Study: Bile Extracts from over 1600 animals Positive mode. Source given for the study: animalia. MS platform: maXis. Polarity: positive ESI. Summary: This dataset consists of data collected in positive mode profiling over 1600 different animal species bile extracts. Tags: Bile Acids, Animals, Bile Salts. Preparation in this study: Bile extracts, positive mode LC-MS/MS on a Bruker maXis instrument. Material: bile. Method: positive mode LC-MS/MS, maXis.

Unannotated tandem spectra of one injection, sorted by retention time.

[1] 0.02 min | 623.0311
mz,intensity
245.939,4
269.942,5
287.947,6
289.942,7
290.923,4
331.955,16
351.960,11
353.956,5
393.971,21
395.963,4
411.983,4
413.977,17
415.972,17
455.986,19
457.980,8
475.995,24
477.989,45
478.979,7
540.006,100
541.013,12
558.017,33
623.034,95

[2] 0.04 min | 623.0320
mz,intensity
287.951,6
289.943,8
291.939,4
309.949,4
331.959,11
351.962,10
373.958,4
391.974,5
393.972,21
395.964,4
413.977,15
415.974,17
455.987,20
457.983,7
475.993,18
476.997,4
477.988,36
478.990,5
540.006,100
541.008,14
558.020,34
623.033,97

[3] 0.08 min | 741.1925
mz,intensity
167.058,58
223.062,8
225.043,33
226.037,7
227.031,8
239.094,41
240.089,13
281.051,17
285.016,16
299.061,100
300.061,23
301.057,17
303.017,7
344.983,28
355.040,11
355.078,8
359.027,54
360.029,15
361.013,8
361.046,10
373.076,8
415.039,27

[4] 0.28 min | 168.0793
mz,intensity
95.065,100
96.065,22
97.084,6
102.057,3
103.058,40
104.059,5
106.060,3
107.065,5
108.068,5
109.077,5
120.058,5
120.084,26
121.088,9
122.061,4
123.063,6
123.098,4
124.091,7
133.036,4
141.045,6
149.026,4
149.106,3
168.081,12

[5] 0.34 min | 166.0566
mz,intensity
95.065,60
102.060,9
102.963,6
103.058,100
104.065,17
105.051,6
116.997,6
119.055,8
119.077,9
120.084,67
121.086,21
124.056,8
149.030,9

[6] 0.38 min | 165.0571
mz,intensity
95.057,11
96.035,2
103.058,53
104.060,5
107.054,3
108.059,2
119.052,5
120.056,9
120.085,100
121.064,2
121.086,5
122.101,2
123.049,8
124.051,3
131.044,2
149.054,2

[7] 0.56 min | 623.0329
mz,intensity
274.935,5
287.947,8
289.947,6
290.928,5
291.940,6
331.957,15
333.952,5
351.961,9
353.950,5
354.940,5
393.968,30
413.980,17
415.976,15
455.989,23
457.984,10
475.991,25
477.989,43
540.003,100
541.015,11
558.014,37
559.023,5
623.033,89

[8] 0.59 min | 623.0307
mz,intensity
125.994,7
269.938,6
289.942,9
290.926,8
331.951,18
333.944,5
351.959,13
353.954,5
373.966,5
393.971,27
411.984,5
413.973,15
415.971,15
455.988,24
457.983,7
475.997,23
477.990,45
478.989,5
540.005,100
541.007,13
558.015,33
623.031,83

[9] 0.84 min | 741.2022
mz,intensity
149.051,8
167.058,65
188.057,9
188.077,12
225.046,28
239.091,48
283.045,12
285.017,10
299.061,100
300.067,20
301.060,14
302.060,9
344.979,12
345.969,11
355.067,15
358.973,8
359.031,58
360.035,25
361.032,11
373.080,8
415.037,17
622.022,9

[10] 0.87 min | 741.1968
mz,intensity
149.047,15
167.056,46
168.057,10
186.124,7
188.071,27
225.004,7
225.045,35
239.041,8
239.098,21
240.098,8
266.992,8
281.049,9
299.062,100
300.062,39
301.056,17
344.970,26
355.059,10
359.025,47
360.039,14
415.031,20
416.027,11
417.049,9

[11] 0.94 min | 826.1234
mz,intensity
118.062,2
132.080,2
144.068,2
146.065,5
188.073,56
189.075,11
205.098,12
206.103,2
278.125,2
379.928,2
523.030,2
540.011,3
560.859,2
621.862,5
622.024,100
622.956,3
623.035,17
624.036,2

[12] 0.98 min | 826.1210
mz,intensity
132.085,2
144.085,2
146.060,3
159.095,3
160.084,1
188.073,39
189.077,9
205.096,13
206.104,1
352.956,1
477.963,2
526.108,1
539.978,1
540.011,1
557.993,2
621.868,4
621.913,4
622.029,100
623.035,18
623.992,1
624.034,3
698.047,1

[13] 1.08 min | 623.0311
mz,intensity
269.940,5
287.948,5
289.945,8
290.927,7
331.953,16
333.951,5
351.962,10
353.958,5
391.968,5
393.970,23
395.967,8
413.979,19
415.972,17
455.987,22
457.987,8
475.990,22
477.991,39
478.989,6
540.006,100
541.008,10
558.018,29
623.031,83

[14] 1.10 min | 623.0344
mz,intensity
269.936,5
289.943,9
290.929,5
331.953,13
333.948,5
351.963,10
352.951,5
353.960,6
373.965,6
393.971,25
395.958,5
413.973,14
415.971,16
455.989,23
475.991,21
477.988,38
478.987,6
540.005,100
541.012,10
558.013,35
559.023,4
623.031,91

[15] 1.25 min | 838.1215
mz,intensity
144.083,26
145.085,6
217.051,2
217.102,21
218.097,6
225.045,2
239.058,3
239.105,2
285.007,2
300.066,3
301.057,2
302.064,2
355.074,4
358.054,2
361.017,3
379.150,3
434.929,3
621.883,5
622.029,100
622.987,4
623.036,11
624.034,2

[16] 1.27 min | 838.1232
mz,intensity
144.055,4
144.084,36
145.087,2
174.108,2
217.047,5
217.095,22
218.098,8
239.083,2
286.983,2
299.062,2
355.072,3
356.076,4
361.028,2
435.237,2
558.045,2
621.822,2
621.858,4
621.913,6
622.034,100
622.950,4
623.026,14
623.978,2

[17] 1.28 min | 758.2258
mz,intensity
167.027,11
167.060,47
221.083,11
225.039,31
226.039,11
227.021,16
227.043,16
239.098,44
240.097,10
281.051,13
299.061,100
300.064,23
301.059,22
344.974,21
355.078,33
359.033,47
360.028,26
361.019,12
373.068,14
415.033,22
429.084,16
430.087,14

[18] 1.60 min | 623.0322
mz,intensity
125.994,5
204.973,5
287.952,6
289.943,10
291.941,8
329.957,5
331.956,16
351.959,12
353.957,5
393.970,23
395.968,6
413.978,18
415.974,16
455.987,23
457.982,7
475.993,22
477.991,49
540.005,100
541.004,16
558.017,34
559.022,7
623.032,92

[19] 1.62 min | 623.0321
mz,intensity
269.937,5
287.949,6
289.944,8
290.931,6
291.938,6
329.956,6
331.956,11
351.962,9
353.953,6
373.967,6
393.969,24
395.963,5
413.980,16
415.972,17
455.988,25
457.987,7
475.995,27
477.989,48
540.004,100
541.010,13
558.017,31
623.031,95

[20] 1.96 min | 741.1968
mz,intensity
149.047,18
167.058,56
168.040,13
225.041,23
226.031,8
239.092,30
281.043,11
282.056,7
284.985,7
295.084,7
299.063,100
300.051,15
301.051,17
326.967,8
342.992,14
344.975,13
345.967,8
355.064,13
356.079,7
359.028,68
360.014,15
415.044,17

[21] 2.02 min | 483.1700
mz,intensity
147.121,5
225.037,5
275.121,5
277.102,9
292.073,5
292.104,11
307.139,100
308.104,7
308.142,14
312.062,5

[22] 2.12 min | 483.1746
mz,intensity
123.073,4
124.085,3
130.088,2
149.050,2
190.061,2
197.085,4
233.070,2
256.087,2
259.083,4
265.087,2
274.109,3
275.118,4
277.089,14
278.028,2
278.077,2
289.135,2
291.102,2
292.118,8
299.064,2
307.140,100
308.146,21
483.168,5

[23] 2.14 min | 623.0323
mz,intensity
269.936,7
287.952,6
289.943,5
311.941,5
329.957,5
331.953,13
351.962,10
353.957,5
393.972,24
395.965,5
413.975,17
415.974,15
455.988,19
457.976,5
475.996,27
477.990,46
478.987,8
540.006,100
541.007,11
558.015,31
559.016,7
623.033,83

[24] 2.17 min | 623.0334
mz,intensity
125.995,5
287.947,6
289.943,5
290.929,5
329.958,5
331.954,13
333.949,4
351.960,11
353.955,6
393.971,23
395.970,5
411.984,5
413.977,13
415.971,15
455.987,17
457.984,8
475.994,22
477.986,33
540.006,100
541.014,12
558.013,30
623.029,77

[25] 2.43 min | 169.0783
mz,intensity
115.058,16
116.032,2
121.050,2
140.053,3
142.067,7
143.066,2
152.044,2
169.079,100

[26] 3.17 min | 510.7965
mz,intensity
102.058,14
115.090,29
129.105,10
143.085,57
155.084,27
181.097,10
183.150,100
199.111,9
201.092,18
209.093,15
211.144,23
212.142,12
227.082,14
227.107,24
240.171,12
255.148,50
256.152,16
268.160,13
272.132,21
272.180,28
276.042,10
442.280,17

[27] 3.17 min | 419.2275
mz,intensity
121.095,6
146.065,7
147.088,7
148.063,7
159.099,8
170.070,6
171.120,8
187.111,7
187.150,26
188.073,100
189.068,7
200.076,8
201.126,9
205.099,29
215.111,8
224.136,7
235.112,6
260.142,15
263.106,10
306.153,14
307.160,11
315.084,8

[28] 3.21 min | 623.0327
mz,intensity
289.945,9
290.927,7
291.935,5
309.950,5
331.956,9
333.947,5
351.963,12
353.960,7
371.966,5
373.962,6
391.971,5
393.971,22
413.978,17
415.974,14
455.986,23
457.982,8
475.995,29
477.989,44
540.008,100
541.002,12
558.018,31
623.031,92

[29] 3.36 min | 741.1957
mz,intensity
149.045,8
167.061,30
168.055,9
187.115,11
223.070,9
225.034,16
239.098,29
240.094,9
281.051,8
285.008,17
299.060,100
300.065,22
341.010,12
344.967,12
355.073,15
359.025,48
360.030,11
361.024,8
415.029,9
416.033,7
430.063,11
504.104,7

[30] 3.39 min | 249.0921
mz,intensity
103.059,5
105.079,9
130.073,4
142.072,5
146.064,4
155.075,9
159.091,8
160.078,4
168.072,5
173.117,4
175.066,4
177.026,21
179.016,8
188.118,9
201.103,4
215.041,4
220.142,6
233.059,28
234.051,5
235.045,5
235.065,6
249.091,100

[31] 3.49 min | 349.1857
mz,intensity
120.076,8
188.074,7
201.102,6
203.097,6
231.089,33
232.094,8
238.085,9
243.085,81
244.096,17
245.088,7
257.105,21
258.100,8
259.050,20
259.083,100
260.078,18
273.090,9
274.101,39
275.113,10
276.110,8
288.111,6
289.135,20
301.122,6

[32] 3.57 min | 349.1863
mz,intensity
120.087,3
143.123,3
188.077,3
211.149,4
216.069,9
230.077,3
231.088,20
232.093,3
242.084,6
243.089,53
244.092,14
257.097,6
258.114,5
259.032,6
259.082,100
260.083,9
268.125,3
273.101,8
274.107,59
275.108,4
288.125,4
289.125,20

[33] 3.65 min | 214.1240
mz,intensity
142.071,3
143.077,15
156.087,3
157.092,28
158.066,5
158.093,7
166.071,3
167.073,3
170.101,9
172.076,4
172.119,5
175.067,7
180.089,4
181.090,8
182.100,4
184.077,58
185.084,44
186.095,6
194.104,4
196.112,10
212.099,3
214.124,100

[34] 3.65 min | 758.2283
mz,intensity
167.056,34
168.052,9
223.066,10
225.038,18
239.096,68
240.087,10
241.081,10
281.051,14
299.062,100
300.059,15
301.070,16
344.980,18
345.978,12
355.068,15
356.076,13
359.028,79
360.033,28
373.068,10
415.044,19
429.086,16
503.107,11
536.225,10

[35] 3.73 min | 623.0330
mz,intensity
289.944,7
290.931,5
291.938,5
309.951,5
311.951,6
329.960,5
331.954,17
351.958,10
371.971,6
391.973,5
393.970,20
413.978,13
415.971,10
455.986,19
457.975,5
475.996,18
477.991,36
540.005,100
541.009,11
558.013,31
559.020,5
623.032,85

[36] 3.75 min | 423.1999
mz,intensity
98.032,31
99.075,34
154.046,35
258.117,37
291.139,46
291.159,51
303.146,100
304.143,31
335.131,29
344.168,37
349.158,35
377.164,29
389.154,52
390.163,49
393.117,37
393.162,54
394.172,44
405.142,37
405.181,82
407.105,31
407.154,52
407.175,64

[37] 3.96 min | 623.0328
mz,intensity
287.948,5
289.947,8
290.927,5
291.939,4
331.954,10
333.950,4
351.960,10
353.954,5
373.963,5
393.971,22
413.979,16
415.972,16
455.986,20
457.984,8
475.992,22
477.991,42
478.974,5
540.006,100
541.013,14
558.016,33
559.014,4
623.030,94

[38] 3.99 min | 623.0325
mz,intensity
269.937,4
287.951,4
289.943,7
290.927,4
331.956,11
351.963,9
353.954,4
373.963,5
393.971,20
395.966,5
413.977,14
415.968,14
455.987,22
457.986,8
475.992,22
477.990,39
478.986,5
540.006,100
541.008,13
558.017,34
559.014,5
623.032,92

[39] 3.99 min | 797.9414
mz,intensity
126.026,3
307.240,3
335.237,8
336.241,2
350.143,1
353.247,1
460.250,16
461.253,4
462.244,1
478.260,100
479.265,32
480.262,9
481.258,2
496.272,33
497.273,11
498.273,3
514.283,28
515.283,8
516.283,2
532.294,19
533.294,6
534.287,2

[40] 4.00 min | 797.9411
mz,intensity
126.028,2
307.239,4
335.235,6
336.244,1
353.251,1
460.177,1
460.253,11
461.251,4
478.261,100
479.264,31
480.263,8
481.262,2
496.271,31
497.277,9
498.285,3
514.282,22
515.283,6
516.282,2
532.205,1
532.294,17
533.299,5
534.296,2

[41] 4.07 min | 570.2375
mz,intensity
120.085,3
136.085,4
147.120,3
148.010,7
184.071,3
185.066,4
217.167,4
218.005,3
223.144,4
237.086,3
251.099,3
381.309,3
383.249,3
500.241,5
532.172,4
542.279,3
550.193,4
552.218,6
552.252,5
553.245,5
554.222,4
570.245,100

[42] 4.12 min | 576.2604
mz,intensity
126.025,8
145.100,6
185.100,6
209.136,8
211.148,13
212.149,6
215.139,6
239.188,6
241.190,6
250.113,9
251.182,10
252.177,8
267.198,6
269.199,7
335.238,6
349.287,9
355.254,7
377.280,13
502.300,11
522.234,7
540.238,7
576.254,100

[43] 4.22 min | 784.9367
mz,intensity
148.007,7
208.067,18
337.252,23
338.255,7
413.262,10
431.274,8
462.265,81
463.269,29
464.267,8
480.274,12
481.282,6
498.283,19
499.294,7
502.256,9
516.299,36
517.303,12
518.297,4
520.271,18
521.273,7
538.281,100
539.284,30
540.280,8

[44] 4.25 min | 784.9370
mz,intensity
148.007,8
208.065,24
337.250,24
338.257,7
413.266,10
431.274,8
462.264,96
463.269,32
464.266,10
480.276,14
481.280,6
498.288,16
499.291,6
502.258,7
516.297,33
517.305,12
518.296,4
520.270,17
521.271,6
538.279,100
539.281,41
540.281,13

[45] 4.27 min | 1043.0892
mz,intensity
208.067,4
337.253,3
431.278,3
462.266,40
463.268,12
464.257,4
480.274,11
481.274,3
498.288,20
499.291,6
516.298,72
517.302,23
518.302,8
520.276,7
538.280,100
539.283,29
540.285,12
641.306,3
906.566,2
1031.594,21
1032.598,12
1033.596,8

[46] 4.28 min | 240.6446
mz,intensity
95.090,9
105.036,15
105.075,16
107.086,14
108.014,20
109.110,7
119.091,20
126.025,100
127.025,9
128.024,7
131.090,8
133.103,14
143.091,10
147.117,23
159.123,24
161.135,15
173.138,11
185.129,10
187.151,8
199.148,11
208.068,11
213.169,9

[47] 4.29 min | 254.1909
mz,intensity
153.086,1
168.079,1
169.073,1
170.119,1
178.057,1
182.105,2
185.075,3
196.095,1
197.121,1
210.137,2
211.133,3
212.111,4
213.119,2
224.090,2
224.145,39
225.149,26
226.157,5
227.161,1
229.110,7
230.114,1
239.174,2
254.190,100

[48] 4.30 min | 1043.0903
mz,intensity
208.066,4
337.253,5
462.266,42
463.270,9
464.265,4
480.280,12
481.274,5
498.287,27
499.295,7
500.276,3
516.298,72
517.301,22
518.299,9
520.267,8
538.278,100
539.284,30
540.288,11
641.319,3
1031.597,20
1032.603,12
1033.597,6
1034.592,3

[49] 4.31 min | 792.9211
mz,intensity
208.066,29
209.068,7
337.253,32
338.256,8
462.267,100
463.270,34
464.275,8
480.272,14
481.273,8
498.289,19
499.289,7
500.217,17
501.217,4
516.300,20
517.300,7
518.232,10
520.272,4
536.242,7
538.279,23
539.290,5
560.258,11
561.256,3

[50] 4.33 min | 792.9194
mz,intensity
208.064,22
337.249,29
338.254,6
462.165,5
462.267,100
463.270,29
464.274,6
480.272,15
481.275,8
498.292,20
499.293,6
500.213,14
501.212,4
516.289,17
517.304,5
518.233,6
518.303,4
520.269,6
538.279,21
539.277,4
560.262,17
561.258,4

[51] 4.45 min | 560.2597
mz,intensity
138.025,3
159.115,3
161.138,5
181.042,3
206.118,4
217.118,3
255.213,9
273.127,3
389.142,3
504.200,3
516.177,3
518.240,4
522.195,3
523.258,3
524.211,3
524.250,6
540.252,4
557.184,3
557.766,4
558.226,3
560.262,100

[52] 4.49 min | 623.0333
mz,intensity
269.939,5
287.950,5
289.944,9
290.930,5
329.958,5
331.954,13
351.962,10
353.953,4
393.969,25
413.977,19
415.972,14
416.964,5
455.991,21
457.985,5
475.994,22
477.987,37
478.984,4
540.006,100
541.009,11
558.015,33
559.018,5
623.032,91

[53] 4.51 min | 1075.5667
mz,intensity
208.065,7
337.253,8
380.296,4
413.275,6
431.270,5
462.264,10
502.242,6
516.306,5
518.253,4
520.270,5
538.164,5
538.235,8
538.277,34
539.275,10
540.277,10
542.259,6
560.262,100
561.252,21
562.213,6
562.271,17
1073.501,7
1075.560,11

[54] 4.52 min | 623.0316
mz,intensity
204.974,5
269.939,8
289.944,8
290.929,5
311.949,5
331.958,14
351.960,10
373.962,6
393.973,23
395.964,6
413.977,13
415.968,15
455.985,19
457.985,8
475.994,27
477.988,39
478.965,5
540.006,100
541.008,12
558.018,42
559.023,5
623.033,96

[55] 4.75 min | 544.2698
mz,intensity
133.103,3
134.100,3
147.983,2
160.964,3
193.148,3
199.150,3
200.132,3
212.046,2
276.115,2
313.273,2
379.309,3
413.275,3
441.173,3
442.343,2
526.282,3
542.254,5
544.266,100

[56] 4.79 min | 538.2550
mz,intensity
148.009,36
223.060,6
229.179,5
284.993,6
299.063,6
356.057,5
356.076,7
395.247,14
413.265,18
414.187,5
414.275,7
431.284,14
432.280,7
459.319,8
484.249,14
485.233,8
502.242,10
503.262,5
520.242,26
521.227,10
522.259,5
538.248,100

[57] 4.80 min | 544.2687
mz,intensity
117.069,1
145.097,1
185.141,2
207.830,2
208.067,2
217.161,2
220.076,2
225.063,2
231.144,2
241.158,2
253.201,3
287.078,1
297.137,2
311.213,2
337.245,2
390.288,2
462.261,2
485.329,2
526.236,3
538.238,3
539.241,2
544.270,100

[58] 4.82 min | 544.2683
mz,intensity
95.060,3
107.086,4
129.113,3
133.095,3
137.102,4
148.009,4
208.066,5
213.163,3
239.131,4
253.183,3
258.150,3
287.189,3
291.085,3
322.194,4
337.235,3
339.274,8
351.053,4
413.310,4
429.361,4
502.225,4
541.259,4
544.263,100

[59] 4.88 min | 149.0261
mz,intensity
111.047,21
121.033,98
122.035,13
149.028,100

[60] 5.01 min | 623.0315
mz,intensity
204.977,5
269.937,6
287.949,8
289.943,6
290.931,6
331.954,8
333.948,5
351.959,9
373.966,5
391.971,5
393.972,24
413.978,18
415.973,15
455.986,20
457.990,7
475.993,19
477.988,35
540.008,100
541.005,12
558.017,35
559.028,7
623.030,97

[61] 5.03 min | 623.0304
mz,intensity
245.940,6
274.931,6
289.945,11
329.960,6
331.952,17
333.956,6
351.959,13
352.944,7
393.969,31
395.961,7
413.975,19
415.968,12
416.961,7
455.988,19
457.987,8
475.993,27
477.988,45
478.989,6
540.004,100
541.005,13
558.015,35
623.031,86

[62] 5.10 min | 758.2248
mz,intensity
167.059,45
168.055,11
221.084,13
223.064,12
225.046,43
239.041,12
239.093,39
240.097,14
281.054,15
285.021,11
299.061,100
300.064,38
301.049,11
344.976,14
355.075,14
357.064,12
359.031,81
360.023,11
415.023,22
429.093,17
503.110,17
560.261,12

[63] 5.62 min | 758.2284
mz,intensity
167.060,60
168.059,8
185.057,8
225.043,35
239.058,9
239.094,35
281.045,9
299.006,11
299.060,100
300.066,30
301.058,17
344.972,14
345.972,12
355.065,19
359.027,59
360.030,20
415.040,16
417.027,13
429.081,16
430.081,13
503.106,21
641.360,8
